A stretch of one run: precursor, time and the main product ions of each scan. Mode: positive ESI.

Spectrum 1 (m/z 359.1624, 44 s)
70.065 (3), 72.079 (4), 84.079 (4), 86.095 (11), 91.053 (13), 102.053 (2), 115.084 (4), 116.068 (4), 119.046 (13), 129.100 (4), 130.059 (4), 136.074 (100), 137.076 (7), 147.043 (5), 148.060 (3), 157.131 (6), 158.091 (8), 159.094 (3), 175.117 (14), 185.163 (7), 202.083 (4), 203.101 (2), 245.120 (5), 247.106 (5), 251.100 (2), 262.148 (5), 265.118 (9), 266.120 (3)

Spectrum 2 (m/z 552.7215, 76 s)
72.078 (11), 120.063 (6), 129.064 (16), 129.099 (6), 136.073 (100), 137.075 (9), 147.113 (7), 171.073 (8), 173.055 (20), 181.058 (5), 199.070 (5), 216.094 (11), 226.119 (7), 231.093 (11), 244.126 (12), 258.144 (21), 265.116 (19), 266.108 (5), 268.092 (5), 272.123 (30), 273.125 (6), 276.154 (16), 277.158 (5), 283.127 (31), 293.115 (8), 338.045 (6), 435.065 (5), 439.218 (11)

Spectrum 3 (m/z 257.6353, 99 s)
84.080 (22), 91.052 (13), 103.052 (38), 104.055 (5), 110.071 (15), 120.079 (100), 129.099 (6), 130.083 (21), 136.074 (50), 140.064 (6), 147.114 (9), 177.053 (5), 193.093 (5), 201.049 (5), 217.043 (6), 217.083 (6), 227.065 (11), 229.047 (29), 244.069 (6)

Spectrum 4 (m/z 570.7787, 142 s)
70.063 (3), 86.095 (7), 102.053 (3), 112.084 (3), 115.085 (2), 119.048 (3), 136.074 (100), 137.077 (10), 161.090 (5), 171.074 (5), 189.085 (7), 199.070 (2), 215.137 (3), 217.081 (5), 217.116 (17), 227.113 (4), 249.157 (52), 250.160 (8), 277.152 (18), 278.155 (3), 286.103 (3), 300.116 (3), 314.144 (3), 331.172 (3), 460.250 (3), 547.280 (12), 548.283 (4), 561.774 (2)

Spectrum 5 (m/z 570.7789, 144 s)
70.063 (4), 86.094 (11), 110.069 (4), 115.084 (5), 136.073 (100), 137.077 (12), 161.090 (4), 171.072 (7), 185.088 (4), 189.086 (9), 199.106 (4), 215.135 (4), 217.080 (8), 217.116 (11), 229.091 (5), 244.166 (4), 247.106 (5), 249.158 (48), 250.160 (8), 277.152 (11), 278.158 (4), 286.104 (4), 298.116 (4), 300.113 (4), 314.144 (4), 343.139 (5), 460.252 (4), 547.284 (13)

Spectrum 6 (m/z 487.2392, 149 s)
86.095 (19), 101.068 (8), 110.069 (30), 120.078 (10), 129.101 (9), 130.083 (6), 141.063 (5), 141.101 (12), 147.111 (6), 156.099 (9), 159.073 (9), 171.110 (6), 175.116 (5), 183.111 (8), 184.094 (6), 187.069 (8), 201.121 (100), 202.124 (13), 217.117 (6), 221.101 (12), 229.115 (6), 249.096 (10), 257.138 (10), 285.134 (6), 294.181 (9), 424.193 (9), 431.237 (10), 452.186 (7)

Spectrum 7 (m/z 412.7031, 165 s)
86.094 (11), 91.053 (5), 110.069 (9), 119.047 (7), 120.078 (8), 129.100 (5), 130.063 (3), 132.078 (3), 135.065 (5), 136.073 (100), 137.077 (11), 146.058 (12), 147.111 (3), 158.089 (3), 159.089 (23), 160.092 (3), 169.131 (3), 173.053 (5), 175.116 (5), 188.068 (8), 191.078 (7), 201.120 (3), 206.078 (11), 233.091 (7), 234.075 (3), 235.141 (6), 251.100 (42), 252.104 (8)

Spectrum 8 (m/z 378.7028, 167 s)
70.063 (4), 84.042 (4), 84.079 (3), 86.095 (6), 110.069 (5), 120.077 (3), 129.099 (5), 130.083 (2), 136.074 (9), 147.111 (4), 157.130 (2), 172.085 (21), 173.086 (2), 175.115 (4), 198.063 (11), 200.078 (7), 201.121 (7), 216.074 (6), 243.085 (100), 244.087 (12), 288.200 (2), 359.133 (5), 377.142 (35)

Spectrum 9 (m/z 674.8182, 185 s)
84.042 (8), 86.094 (13), 110.069 (12), 120.078 (19), 126.052 (54), 127.056 (6), 138.053 (16), 141.099 (7), 144.063 (5), 155.115 (16), 168.063 (9), 183.110 (21), 186.073 (8), 191.099 (16), 200.136 (100), 201.139 (11), 204.083 (38), 205.087 (5), 225.095 (8), 228.131 (32), 233.162 (6), 235.079 (6), 252.106 (6), 348.163 (5), 375.200 (21), 376.202 (6), 544.229 (14), 658.275 (5)

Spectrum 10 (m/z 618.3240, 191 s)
86.094 (73), 115.084 (11), 132.099 (11), 136.073 (13), 143.078 (29), 157.131 (27), 173.124 (16), 185.053 (11), 185.125 (24), 201.120 (15), 203.063 (17), 203.135 (17), 231.058 (56), 233.125 (10), 244.161 (18), 274.173 (10), 316.145 (34), 344.141 (100), 345.144 (18), 373.131 (21), 392.214 (15), 415.178 (49), 416.180 (12), 458.218 (11), 477.984 (16), 486.215 (17), 540.002 (36), 558.010 (14)

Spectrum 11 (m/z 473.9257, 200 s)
86.094 (36), 110.069 (57), 119.046 (5), 120.078 (6), 122.068 (6), 136.073 (100), 137.076 (9), 157.131 (7), 158.090 (7), 167.090 (19), 173.089 (5), 175.116 (26), 178.058 (10), 183.109 (5), 187.141 (5), 195.084 (21), 201.120 (7), 235.141 (5), 249.156 (19), 250.117 (15), 252.106 (7), 271.173 (10), 278.111 (8), 308.168 (10), 309.128 (9), 359.234 (6), 377.180 (5), 460.284 (18)

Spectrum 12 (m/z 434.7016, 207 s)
70.062 (5), 86.094 (27), 103.051 (6), 110.069 (31), 120.078 (100), 121.083 (11), 129.099 (16), 130.083 (6), 136.074 (16), 147.111 (18), 158.092 (7), 159.089 (6), 175.112 (5), 195.084 (9), 197.124 (10), 199.177 (7), 215.137 (9), 221.125 (13), 222.130 (5), 233.162 (15), 249.118 (9), 255.110 (9), 261.156 (5), 262.134 (8), 297.120 (6), 315.138 (7), 326.123 (8), 333.171 (6)

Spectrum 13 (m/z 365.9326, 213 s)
91.053 (8), 95.058 (7), 103.052 (11), 110.070 (100), 111.072 (7), 120.079 (88), 121.083 (11), 122.070 (18), 136.073 (23), 150.066 (7), 158.093 (29), 166.061 (8), 167.092 (31), 175.117 (22), 178.059 (20), 187.106 (8), 195.086 (37), 201.122 (9), 203.115 (21), 221.126 (7), 229.125 (7), 239.113 (12), 246.154 (7), 251.150 (12), 267.108 (15), 273.135 (9), 326.128 (7), 345.225 (10)

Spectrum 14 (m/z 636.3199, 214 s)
86.095 (5), 101.069 (5), 120.079 (22), 129.100 (6), 130.063 (7), 136.074 (12), 147.111 (8), 158.095 (5), 159.090 (8), 176.105 (11), 177.102 (5), 221.127 (100), 222.131 (15), 226.153 (7), 237.122 (17), 244.164 (45), 245.167 (7), 249.122 (24), 265.117 (10), 270.123 (5), 288.134 (5), 293.114 (5), 331.081 (6), 332.159 (6), 343.233 (5), 350.169 (5), 394.163 (8), 399.166 (6)

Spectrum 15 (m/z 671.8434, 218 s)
86.095 (24), 120.079 (21), 124.085 (12), 130.062 (8), 136.074 (40), 159.089 (58), 183.111 (8), 185.162 (13), 188.069 (49), 201.121 (61), 205.095 (17), 211.107 (9), 213.158 (10), 215.137 (9), 216.098 (9), 229.117 (100), 230.120 (13), 233.153 (28), 261.158 (15), 302.114 (14), 314.206 (15), 319.139 (14), 324.190 (16), 332.214 (9), 342.202 (81), 343.207 (13), 441.269 (24), 457.254 (9)

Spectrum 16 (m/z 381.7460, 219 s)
86.095 (31), 91.050 (4), 101.068 (4), 103.052 (11), 110.070 (7), 120.079 (100), 121.082 (8), 130.064 (7), 135.116 (4), 136.040 (4), 136.073 (15), 143.116 (5), 158.092 (7), 159.092 (7), 161.127 (4), 175.116 (18), 176.106 (21), 187.142 (16), 199.180 (10), 221.125 (6), 231.110 (6), 235.117 (5), 258.096 (4), 271.175 (12), 276.101 (6), 288.204 (6), 307.124 (5), 324.146 (6)

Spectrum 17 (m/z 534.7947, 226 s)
86.094 (25), 110.069 (5), 120.078 (9), 129.100 (6), 136.073 (41), 143.115 (5), 146.058 (9), 157.131 (9), 158.091 (5), 159.110 (10), 173.126 (6), 175.117 (18), 187.105 (8), 191.079 (7), 199.179 (6), 201.121 (9), 206.078 (9), 215.137 (7), 217.132 (5), 227.173 (5), 233.090 (7), 251.100 (100), 252.103 (12), 271.174 (6), 274.136 (7), 279.095 (13), 292.138 (6), 348.116 (9)

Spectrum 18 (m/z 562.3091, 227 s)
70.063 (4), 86.094 (11), 110.070 (6), 120.079 (100), 121.082 (10), 129.101 (8), 147.112 (6), 165.100 (43), 166.103 (4), 183.147 (11), 186.088 (6), 200.136 (4), 201.121 (5), 204.132 (22), 211.142 (5), 214.154 (5), 231.098 (4), 233.161 (6), 242.077 (8), 259.104 (8), 261.157 (5), 268.162 (5), 276.131 (24), 277.136 (5), 317.216 (6), 389.217 (4), 414.268 (27), 501.302 (5)

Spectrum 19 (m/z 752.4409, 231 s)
86.093 (24), 120.077 (10), 131.115 (24), 136.072 (8), 197.125 (9), 200.099 (9), 201.119 (7), 225.120 (17), 227.098 (9), 242.146 (100), 243.147 (12), 255.139 (15), 272.164 (20), 313.182 (84), 314.185 (19), 334.148 (7), 340.184 (12), 376.144 (8), 398.272 (9), 400.213 (11), 426.265 (11), 468.286 (28), 469.290 (8), 496.294 (8), 513.296 (10), 539.326 (19), 540.318 (7), 652.408 (12)

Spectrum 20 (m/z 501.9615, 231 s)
70.063 (11), 86.094 (31), 101.067 (6), 110.068 (22), 120.078 (17), 130.062 (8), 142.118 (10), 143.115 (7), 158.089 (5), 159.088 (19), 169.129 (7), 175.115 (17), 187.140 (100), 188.143 (11), 199.177 (5), 201.119 (8), 215.135 (16), 225.095 (6), 227.062 (6), 229.150 (13), 242.146 (7), 244.162 (9), 245.073 (15), 255.140 (8), 305.157 (9), 313.183 (18), 358.158 (9), 435.266 (8)

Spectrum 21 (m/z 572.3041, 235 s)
86.094 (100), 110.068 (43), 120.078 (46), 132.100 (12), 136.073 (16), 148.002 (12), 159.089 (16), 171.108 (9), 173.125 (12), 175.115 (10), 187.102 (8), 199.176 (11), 201.118 (14), 209.137 (10), 213.081 (13), 225.097 (10), 233.161 (12), 234.131 (15), 235.116 (61), 240.131 (16), 245.181 (25), 282.115 (21), 332.132 (40), 350.140 (9), 384.663 (12), 445.165 (13), 512.276 (11), 513.201 (10)

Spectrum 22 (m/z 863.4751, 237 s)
86.094 (10), 120.077 (9), 136.074 (4), 169.132 (10), 187.071 (4), 187.104 (100), 188.108 (9), 197.125 (6), 199.179 (5), 227.098 (10), 235.104 (5), 310.205 (6), 326.168 (5), 345.169 (4), 383.226 (16), 496.307 (5), 509.746 (8), 510.248 (4), 559.282 (16), 559.781 (7), 615.820 (9), 616.325 (6), 621.330 (4), 672.361 (6), 792.396 (11), 793.396 (5), 860.460 (21), 861.464 (15)

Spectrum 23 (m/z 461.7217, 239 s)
70.064 (4), 86.094 (13), 103.052 (7), 110.069 (43), 120.078 (100), 121.082 (10), 136.073 (8), 156.075 (9), 166.083 (22), 167.083 (3), 217.130 (16), 225.094 (8), 235.079 (5), 235.113 (10), 236.064 (4), 245.125 (7), 253.090 (18), 263.107 (3), 281.083 (6), 336.179 (3), 338.155 (3), 364.175 (8), 372.163 (3), 378.137 (5), 382.147 (12), 383.149 (5), 400.157 (34), 401.158 (10)

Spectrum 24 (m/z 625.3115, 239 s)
86.094 (5), 120.079 (2), 136.072 (3), 227.098 (4), 235.114 (7), 245.183 (2), 261.120 (2), 380.168 (5), 393.966 (3), 455.984 (2), 475.989 (2), 477.984 (5), 540.000 (12), 541.004 (2), 558.011 (4), 622.023 (100), 623.026 (26)

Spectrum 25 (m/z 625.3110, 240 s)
86.094 (2), 235.114 (2), 393.966 (3), 455.981 (3), 475.991 (3), 477.985 (5), 540.000 (13), 541.006 (2), 558.010 (4), 622.022 (100), 623.026 (25)

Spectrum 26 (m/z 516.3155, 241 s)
86.095 (61), 110.067 (14), 120.078 (78), 126.019 (100), 136.072 (25), 147.111 (30), 159.087 (17), 161.129 (28), 171.111 (14), 173.129 (30), 175.110 (18), 199.143 (21), 201.120 (28), 208.061 (19), 213.155 (21), 227.172 (15), 233.162 (31), 300.151 (36), 319.239 (23), 334.134 (39), 337.248 (74), 338.254 (25), 355.259 (32), 359.259 (15), 413.233 (15), 462.260 (56), 463.263 (26), 480.272 (25)

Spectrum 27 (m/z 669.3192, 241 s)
86.094 (11), 101.068 (46), 120.078 (26), 136.073 (10), 159.088 (9), 166.083 (12), 169.130 (23), 197.124 (38), 199.175 (9), 200.136 (15), 214.153 (18), 215.135 (8), 228.129 (12), 235.104 (100), 236.106 (15), 242.147 (9), 245.110 (8), 245.181 (10), 263.099 (42), 280.123 (17), 310.207 (22), 325.180 (17), 389.215 (12), 391.155 (60), 392.158 (17), 424.249 (10), 441.300 (24), 504.239 (11)

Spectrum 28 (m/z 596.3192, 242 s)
86.094 (15), 120.077 (43), 126.019 (7), 127.083 (6), 129.099 (5), 141.099 (7), 147.109 (8), 155.078 (13), 156.098 (13), 176.103 (5), 201.120 (100), 202.122 (12), 208.060 (5), 221.123 (7), 229.114 (16), 231.109 (7), 249.120 (5), 278.150 (6), 288.130 (10), 319.238 (6), 337.248 (14), 375.201 (15), 391.229 (5), 432.222 (28), 433.223 (6), 462.262 (27), 463.264 (9), 545.305 (9)

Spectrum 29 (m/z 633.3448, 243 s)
70.062 (13), 86.093 (45), 110.068 (12), 120.078 (55), 129.099 (11), 130.064 (12), 136.072 (32), 141.098 (17), 159.088 (28), 175.114 (14), 183.110 (11), 185.124 (15), 186.119 (33), 187.140 (11), 201.120 (59), 215.134 (23), 217.129 (11), 227.170 (14), 229.114 (22), 233.161 (15), 245.109 (63), 246.115 (13), 342.197 (22), 413.232 (12), 440.275 (25), 536.230 (100), 537.233 (24), 538.226 (12)

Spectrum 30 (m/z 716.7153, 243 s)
86.094 (67), 120.078 (100), 129.099 (38), 130.083 (38), 147.109 (95), 159.110 (25), 183.145 (78), 184.104 (29), 195.072 (32), 201.120 (29), 211.140 (30), 212.099 (43), 215.135 (25), 229.112 (42), 245.126 (21), 260.193 (46), 266.145 (55), 291.132 (26), 300.151 (81), 308.156 (64), 325.181 (71), 326.186 (19), 373.277 (25), 413.234 (30), 414.235 (19), 526.316 (19), 710.895 (24), 716.713 (24)

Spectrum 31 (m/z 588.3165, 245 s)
86.095 (3), 120.078 (8), 136.073 (3), 147.110 (2), 183.146 (6), 201.120 (14), 211.140 (10), 217.130 (4), 221.124 (3), 229.116 (3), 229.151 (27), 230.155 (4), 245.125 (4), 249.121 (2), 299.137 (2), 343.161 (100), 344.165 (21), 345.167 (3), 358.207 (4), 376.218 (3), 464.214 (7), 465.221 (5), 466.226 (4), 473.272 (2), 586.355 (7)

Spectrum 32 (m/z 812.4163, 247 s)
86.094 (19), 120.078 (100), 187.105 (17), 201.120 (14), 207.111 (14), 213.156 (23), 215.136 (15), 233.162 (18), 235.105 (34), 237.119 (16), 243.129 (22), 251.119 (14), 261.156 (17), 277.115 (45), 316.163 (46), 334.172 (19), 364.148 (57), 390.199 (29), 435.219 (22), 463.215 (65), 477.233 (43), 548.302 (23), 558.295 (14), 576.299 (42), 577.303 (14), 624.295 (13), 723.365 (17), 812.413 (29)

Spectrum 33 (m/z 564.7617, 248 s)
120.078 (24), 130.062 (26), 132.078 (17), 144.077 (6), 158.089 (9), 159.089 (100), 160.092 (13), 170.057 (24), 175.084 (10), 175.116 (15), 187.084 (11), 215.135 (8), 234.124 (38), 235.108 (9), 244.108 (15), 259.137 (10), 261.135 (14), 289.130 (26), 290.133 (7), 302.110 (11), 306.156 (25), 307.159 (7), 330.172 (6), 334.147 (6), 347.200 (9), 449.177 (8), 494.267 (32), 495.270 (8)

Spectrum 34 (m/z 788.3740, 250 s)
86.094 (23), 110.070 (4), 119.046 (4), 136.073 (100), 137.076 (11), 182.078 (10), 199.104 (6), 227.099 (18), 235.115 (20), 249.156 (10), 261.119 (5), 277.153 (6), 340.182 (10), 345.140 (43), 346.143 (8), 380.168 (13), 438.699 (5), 503.221 (6), 545.240 (5), 559.764 (11), 560.265 (7), 616.305 (6), 616.807 (5), 642.290 (4), 708.308 (5), 761.332 (6), 779.348 (20), 780.349 (13)

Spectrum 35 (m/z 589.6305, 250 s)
86.095 (24), 104.052 (7), 110.069 (6), 120.078 (100), 121.082 (7), 130.062 (6), 136.073 (20), 142.084 (12), 159.087 (7), 171.110 (13), 175.115 (21), 185.165 (8), 187.105 (75), 188.108 (13), 199.177 (7), 201.121 (11), 213.155 (8), 215.101 (11), 217.130 (12), 229.114 (9), 233.162 (29), 245.124 (17), 254.145 (7), 261.157 (13), 272.158 (7), 288.129 (12), 358.208 (7), 587.305 (7)

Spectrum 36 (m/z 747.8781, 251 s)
70.063 (3), 86.093 (4), 120.078 (19), 129.100 (3), 136.073 (4), 171.108 (2), 217.130 (27), 219.145 (9), 220.148 (2), 233.162 (20), 234.164 (3), 237.120 (16), 245.125 (30), 246.127 (5), 247.140 (10), 261.156 (26), 262.158 (4), 270.176 (3), 318.177 (40), 319.179 (6), 334.172 (100), 335.175 (14), 389.249 (18), 390.253 (3), 415.229 (2), 417.244 (8), 425.214 (2), 717.316 (4)

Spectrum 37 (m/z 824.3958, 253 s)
86.095 (17), 136.073 (100), 137.077 (9), 227.099 (11), 235.116 (14), 249.154 (4), 253.115 (34), 254.119 (7), 261.120 (4), 299.137 (23), 300.138 (3), 327.130 (11), 340.184 (9), 380.171 (9), 416.177 (5), 438.701 (4), 503.223 (5), 503.725 (4), 545.248 (4), 559.765 (12), 560.266 (7), 560.764 (4), 616.307 (11), 616.809 (8), 617.310 (4), 761.346 (4), 779.349 (16), 780.352 (8)

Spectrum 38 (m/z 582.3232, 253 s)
86.095 (40), 110.068 (11), 120.078 (100), 121.081 (15), 129.100 (24), 147.109 (7), 157.094 (23), 159.088 (9), 166.085 (12), 175.117 (6), 183.146 (9), 187.141 (7), 205.096 (6), 211.140 (11), 225.095 (8), 225.156 (6), 233.163 (30), 253.088 (19), 260.195 (9), 261.157 (8), 270.177 (30), 271.182 (6), 300.168 (8), 303.168 (6), 313.151 (21), 425.135 (9), 470.332 (14), 554.182 (19)

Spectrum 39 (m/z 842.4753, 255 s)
159.089 (27), 216.106 (8), 229.151 (45), 244.105 (17), 315.144 (8), 342.236 (21), 343.173 (16), 374.180 (32), 384.166 (15), 402.174 (57), 403.177 (13), 428.244 (7), 456.224 (7), 473.248 (26), 483.232 (34), 484.235 (10), 501.242 (98), 502.245 (26), 515.257 (9), 569.307 (9), 586.330 (27), 587.334 (12), 596.315 (20), 597.318 (7), 614.326 (100), 615.329 (37), 616.331 (8), 842.474 (16)

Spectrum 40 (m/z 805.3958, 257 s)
86.094 (5), 120.078 (100), 121.082 (8), 175.117 (10), 187.105 (80), 188.108 (7), 215.100 (94), 216.103 (9), 233.162 (31), 234.165 (5), 261.157 (17), 262.150 (9), 288.132 (8), 306.142 (5), 317.147 (15), 318.178 (6), 362.168 (83), 363.171 (18), 401.215 (6), 419.225 (7), 425.211 (17), 475.252 (12), 532.274 (5), 554.254 (16), 698.348 (7), 698.849 (7), 717.318 (31), 718.320 (12)

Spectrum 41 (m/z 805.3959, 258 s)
86.095 (7), 120.078 (100), 121.081 (10), 175.116 (11), 187.105 (80), 188.108 (7), 215.100 (95), 216.102 (10), 233.162 (31), 245.122 (5), 261.157 (21), 262.151 (9), 288.132 (7), 306.142 (5), 317.147 (15), 318.178 (6), 362.168 (74), 363.172 (16), 401.216 (6), 408.184 (5), 419.225 (7), 425.212 (18), 475.251 (10), 554.257 (14), 698.348 (7), 698.850 (7), 717.319 (29), 718.321 (12)

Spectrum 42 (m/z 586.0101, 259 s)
86.094 (22), 110.070 (14), 120.078 (44), 121.082 (5), 129.099 (6), 130.062 (22), 132.079 (6), 143.115 (6), 159.089 (54), 160.091 (6), 175.083 (14), 175.116 (9), 187.141 (10), 190.083 (6), 197.101 (5), 217.095 (6), 225.095 (6), 235.105 (100), 236.109 (16), 246.119 (7), 254.148 (5), 255.143 (11), 263.100 (21), 272.169 (24), 355.170 (6), 409.224 (6), 485.179 (5), 496.261 (12)

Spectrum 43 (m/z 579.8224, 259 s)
86.094 (22), 110.069 (12), 120.078 (45), 130.063 (17), 136.072 (6), 143.115 (5), 159.089 (52), 171.110 (9), 172.075 (4), 175.084 (16), 175.116 (13), 190.083 (9), 217.093 (6), 225.095 (6), 233.162 (6), 235.105 (100), 236.108 (15), 244.106 (5), 246.123 (9), 255.142 (17), 260.085 (4), 263.099 (17), 272.169 (17), 312.168 (4), 316.128 (4), 331.139 (8), 400.160 (6), 496.259 (11)

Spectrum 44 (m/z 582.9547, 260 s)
70.062 (6), 86.095 (29), 110.069 (9), 120.079 (58), 129.100 (11), 130.063 (24), 132.079 (6), 136.073 (7), 143.115 (6), 159.089 (43), 171.110 (8), 175.081 (15), 175.115 (16), 187.142 (13), 197.125 (7), 201.121 (7), 225.097 (6), 235.104 (100), 236.108 (14), 246.121 (6), 255.144 (11), 263.100 (15), 272.171 (24), 286.136 (6), 355.166 (6), 400.166 (7), 409.225 (7), 496.256 (14)

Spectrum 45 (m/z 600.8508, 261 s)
86.094 (58), 110.069 (19), 120.079 (29), 129.100 (16), 130.084 (21), 136.073 (19), 141.064 (24), 143.115 (33), 147.111 (36), 157.131 (20), 159.074 (34), 171.110 (33), 185.125 (37), 187.068 (72), 242.147 (30), 244.089 (100), 270.178 (47), 278.150 (44), 284.192 (25), 286.136 (22), 311.169 (44), 329.179 (41), 355.232 (26), 355.266 (16), 357.174 (34), 391.233 (32), 454.297 (21), 547.324 (46)

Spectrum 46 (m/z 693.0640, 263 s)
70.063 (12), 86.094 (62), 104.049 (13), 120.078 (33), 130.062 (17), 136.073 (90), 159.089 (50), 175.116 (38), 187.141 (16), 199.104 (21), 227.099 (13), 229.113 (16), 233.163 (15), 261.157 (41), 272.134 (32), 272.165 (32), 289.161 (40), 342.124 (18), 360.223 (22), 368.191 (13), 385.217 (13), 402.243 (100), 403.245 (20), 515.327 (66), 516.328 (27), 586.363 (33), 673.395 (86), 674.399 (31)

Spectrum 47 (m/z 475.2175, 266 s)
86.095 (20), 120.078 (100), 121.081 (11), 129.099 (7), 183.147 (6), 187.104 (9), 265.126 (7), 316.145 (26), 322.139 (12), 338.158 (11), 338.659 (8), 339.150 (10), 345.141 (24), 352.155 (9), 361.162 (45), 361.666 (15), 368.167 (10), 385.153 (7), 396.174 (8), 397.159 (7), 415.202 (18), 417.703 (18), 418.205 (15), 418.674 (55), 419.177 (21), 419.677 (8), 433.209 (8), 475.219 (22)

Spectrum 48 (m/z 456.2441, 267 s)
86.094 (14), 103.052 (5), 110.069 (4), 120.078 (100), 121.082 (9), 127.085 (6), 132.100 (13), 142.083 (10), 156.072 (3), 159.075 (3), 169.096 (3), 171.112 (3), 187.105 (54), 188.108 (7), 215.099 (16), 221.124 (7), 222.131 (3), 233.162 (19), 234.166 (6), 254.146 (4), 261.156 (8), 279.165 (7), 289.151 (3), 317.151 (2), 318.180 (4), 362.169 (4), 453.309 (4), 454.322 (5)

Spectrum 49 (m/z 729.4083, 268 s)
86.095 (55), 120.078 (18), 136.073 (38), 157.131 (64), 158.133 (8), 175.116 (11), 185.126 (100), 186.129 (11), 187.106 (8), 235.106 (8), 242.147 (41), 253.189 (9), 262.146 (11), 285.188 (14), 298.209 (31), 299.213 (11), 311.136 (8), 313.185 (34), 327.237 (8), 355.230 (12), 362.167 (9), 369.249 (9), 398.275 (12), 425.213 (12), 426.267 (16), 538.295 (13), 685.363 (20), 686.368 (8)

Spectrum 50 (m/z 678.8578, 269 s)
86.094 (31), 101.068 (10), 110.068 (9), 119.047 (6), 120.078 (34), 129.100 (15), 130.084 (6), 136.073 (100), 137.076 (9), 147.110 (10), 159.088 (6), 185.162 (6), 191.114 (6), 199.178 (6), 201.120 (10), 216.097 (19), 223.105 (11), 230.073 (8), 233.092 (15), 250.113 (6), 257.156 (9), 258.143 (12), 275.168 (12), 278.111 (16), 379.160 (10), 393.138 (31), 461.203 (7), 551.318 (9)

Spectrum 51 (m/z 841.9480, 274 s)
86.094 (13), 136.073 (23), 187.141 (8), 192.100 (12), 199.178 (8), 215.136 (11), 230.078 (6), 233.126 (12), 237.121 (22), 247.105 (65), 248.107 (8), 261.121 (16), 265.115 (39), 266.117 (5), 310.173 (9), 328.220 (6), 360.189 (100), 361.191 (21), 374.204 (15), 378.200 (46), 379.203 (9), 463.289 (14), 491.283 (18), 596.305 (12), 596.811 (7), 620.305 (6), 655.347 (7), 751.399 (7)

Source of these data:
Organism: Mus musculus
Mass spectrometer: maXis
Health: unhealthy (Salmonella infected)
Method: C18 reverse phase, positive ESI, Bruker maXis Impact
Treatment: Salmonella infection
Extract: 50% methanol
Time: day 15
Sex: female
Material: feces
Data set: SEED - Mouse Fecal Samples
Keywords: mouse, fecal, CMI, SEED
Accession: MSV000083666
